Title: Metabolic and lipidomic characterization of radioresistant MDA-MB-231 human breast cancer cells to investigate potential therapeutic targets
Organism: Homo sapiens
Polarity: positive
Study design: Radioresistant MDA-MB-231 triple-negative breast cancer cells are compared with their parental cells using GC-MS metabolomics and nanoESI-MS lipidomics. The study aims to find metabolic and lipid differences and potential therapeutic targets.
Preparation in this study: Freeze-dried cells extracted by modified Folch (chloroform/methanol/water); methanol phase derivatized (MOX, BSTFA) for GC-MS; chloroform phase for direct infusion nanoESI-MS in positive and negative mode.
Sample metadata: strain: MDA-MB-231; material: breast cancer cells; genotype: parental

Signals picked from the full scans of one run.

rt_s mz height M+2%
94 595.4 2.6e4 -
94 768.7 2.2e4 -
94 504.5 1.9e4 -
94 774.1 1.8e4 -
94 782.2 1.7e4 -
94 819.9 3.3e4 -
94 609.3 2.3e4 -
94 612.0 2.1e4 -
94 627.0 2.1e4 -
94 685.4 1.9e4 -
94 776.0 1.7e4 -
94 826.5 1.7e4 -
94 562.8 3.3e4 -
94 798.7 2.7e4 -
94 796.5 2.3e4 -
94 1039.4 2.2e4 -
94 961.0 1.9e4 -
94 825.1 1.9e4 -
94 837.2 1.8e4 -
94 762.5 3.1e4 -
94 810.7 3.1e4 -
94 613.0 2.3e4 -
94 584.9 2.1e4 -
94 611.7 1.9e4 -
94 608.3 1.8e4 -
94 677.1 1.7e4 -
94 576.5 3.2e4 -
94 748.5 2.3e4 -
94 703.4 2.2e4 -
94 827.1 1.8e4 -
94 834.6 1.7e4 -
94 824.4 1.7e4 -
94 1007.0 1.6e4 -
94 783.9 2.2e4 -
94 754.5 2.0e4 -
94 944.1 1.8e4 -
94 690.3 1.6e4 -
94 772.7 2.1e4 -
94 1033.4 2.0e4 -
94 1008.5 1.8e4 -
94 752.3 1.6e4 -
95 985.4 3.0e4 -
95 795.8 2.2e4 -
95 805.8 2.0e4 -
95 730.5 2.0e4 -
95 684.5 1.8e4 -
95 575.2 1.6e4 -
95 686.5 1.6e4 -
95 810.5 2.9e4 -
95 774.3 2.4e4 -
95 686.0 2.1e4 -
95 833.6 1.8e4 -
95 811.9 1.8e4 -
95 608.1 1.7e4 -
95 504.5 1.7e4 -
95 1035.4 2.4e4 -
95 792.5 2.3e4 -
95 1035.6 2.3e4 -
95 744.5 1.8e4 -
95 598.0 1.7e4 -
95 591.9 1.7e4 -
95 818.2 2.9e4 -
95 816.5 2.7e4 -
95 797.4 2.5e4 -
95 676.8 2.1e4 -
95 823.3 1.9e4 -
95 725.5 1.8e4 -
95 815.8 1.8e4 -
95 626.3 1.8e4 -
95 986.7 1.7e4 -
95 625.2 1.7e4 -
95 794.5 2.2e4 -
95 508.6 2.2e4 -
95 821.0 2.2e4 -
95 687.0 1.8e4 -
95 718.6 3.1e4 -
95 1168.5 2.7e4 -
95 627.0 2.4e4 -
95 623.4 1.9e4 -
95 894.3 1.8e4 -
95 828.8 1.7e4 -
95 578.4 3.2e4 -
95 769.7 2.7e4 -
95 564.2 2.6e4 -
95 808.6 2.5e4 -
95 609.0 2.4e4 -
95 812.6 2.4e4 -
95 612.0 2.4e4 -
95 815.0 2.3e4 -
95 685.1 2.2e4 -
95 593.3 2.0e4 -
95 593.7 1.7e4 -
95 680.3 1.6e4 -
95 1036.5 2.3e4 -
95 1169.1 2.1e4 -
95 986.1 1.9e4 -
95 985.6 1.8e4 -
95 1014.8 1.7e4 -
95 944.4 1.7e4 -
96 593.0 2.7e4 -
